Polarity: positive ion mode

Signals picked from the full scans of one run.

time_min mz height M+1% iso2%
8.99 128.952 4.7e1 - -
9.00 171.998 1.7e1 - -
9.01 111.520 1.6e1 - -
9.01 177.050 5.1e0 - -
9.01 102.093 5.1e0 - -
9.02 486.096 4.4e1 48 -
9.03 111.985 2.0e1 - -
9.03 129.053 9.1e0 - -
9.03 112.516 9.1e0 - -
9.03 119.053 7.1e0 - -
9.04 281.106 2.9e1 32 -
9.04 795.332 1.6e1 - -
9.04 149.026 8.5e0 - -
9.04 826.250 7.1e0 - -
9.05 425.143 2.0e1 - -
9.05 182.988 1.1e1 - -
9.06 267.124 4.0e1 - -
9.06 790.375 3.6e1 61 -
9.06 410.162 2.3e1 - -
9.06 139.993 1.6e1 - -
9.06 114.968 1.2e1 - -
9.06 126.964 6.2e0 - -
9.07 486.103 3.7e1 - -
9.07 158.003 2.3e1 - -
9.07 143.959 1.4e1 - -
9.07 259.892 5.1e0 - -
9.07 286.880 5.1e0 - -
9.08 446.263 7.1e0 - -
9.08 100.016 6.1e0 - -
9.09 475.253 1.6e1 - -
9.09 434.240 1.2e1 - -
9.09 147.064 1.0e1 - -
9.10 114.974 1.2e1 - -
9.10 221.059 5.1e0 - -
9.11 156.971 1.7e1 - -
9.11 112.957 1.5e1 - -
9.11 393.092 4.1e0 - -
9.12 113.010 8.1e0 - -
9.13 141.961 4.2e1 - -
9.13 420.237 8.1e0 - -
9.14 117.933 7.1e0 - -
9.15 128.955 4.3e1 - -
9.16 112.515 1.0e1 - -
9.16 140.995 8.1e0 - -
9.16 434.235 8.1e0 - -
9.18 419.232 4.2e1 - -
9.18 321.027 7.1e0 - -
9.18 171.997 1.7e1 - -
9.19 267.128 3.0e1 - -
9.19 111.981 2.0e1 - -
9.20 433.239 3.7e1 - -
9.20 115.964 1.7e1 - -
9.20 467.224 1.1e1 - -
9.21 258.893 1.3e1 - -
9.21 144.982 4.3e0 - -
9.22 110.019 3.6e1 - -
9.22 143.960 1.5e1 - -
9.23 486.102 2.5e1 - -
9.23 126.961 9.1e0 - -
9.24 404.212 3.7e1 - -
9.24 790.396 1.3e1 - -
9.26 159.965 1.8e1 - -
9.26 303.894 9.5e0 - -
9.26 434.243 6.4e0 - -
9.28 128.954 4.6e1 - -
9.28 154.993 2.4e1 - -
9.28 176.974 7.1e0 - -
9.29 112.961 1.2e1 - -
9.29 241.885 2.0e1 - -
9.29 392.286 4.1e0 - -
9.30 139.988 2.4e1 - -
9.30 158.003 1.9e1 - -
9.30 125.972 5.1e0 - -
9.31 112.516 1.2e1 - -
9.31 149.943 7.1e0 - -
9.32 165.992 1.3e1 - -
9.32 117.960 8.1e0 - -
9.33 100.015 7.1e0 - -
9.33 147.972 5.2e0 - -
9.34 303.887 7.1e0 - -
9.34 102.132 5.1e0 - -
9.35 169.975 1.4e1 - -
9.35 127.965 7.1e0 - -
9.36 159.971 1.2e1 - -
9.36 432.250 6.2e0 - -
9.37 158.004 1.9e1 - -
9.37 102.016 1.1e1 - -
9.39 184.989 1.6e1 - -
9.40 112.520 1.0e1 - -
9.40 154.987 2.0e1 - -
9.40 144.981 7.3e0 - -
9.40 147.969 7.1e0 - -
9.42 243.876 7.1e0 - -
9.43 169.978 1.4e1 - -
9.43 110.521 5.1e0 - -
9.45 258.891 1.3e1 - -
9.46 274.865 6.1e0 - -
9.47 139.993 2.2e1 - -
9.47 130.009 1.2e1 - -
9.47 153.977 8.1e0 - -
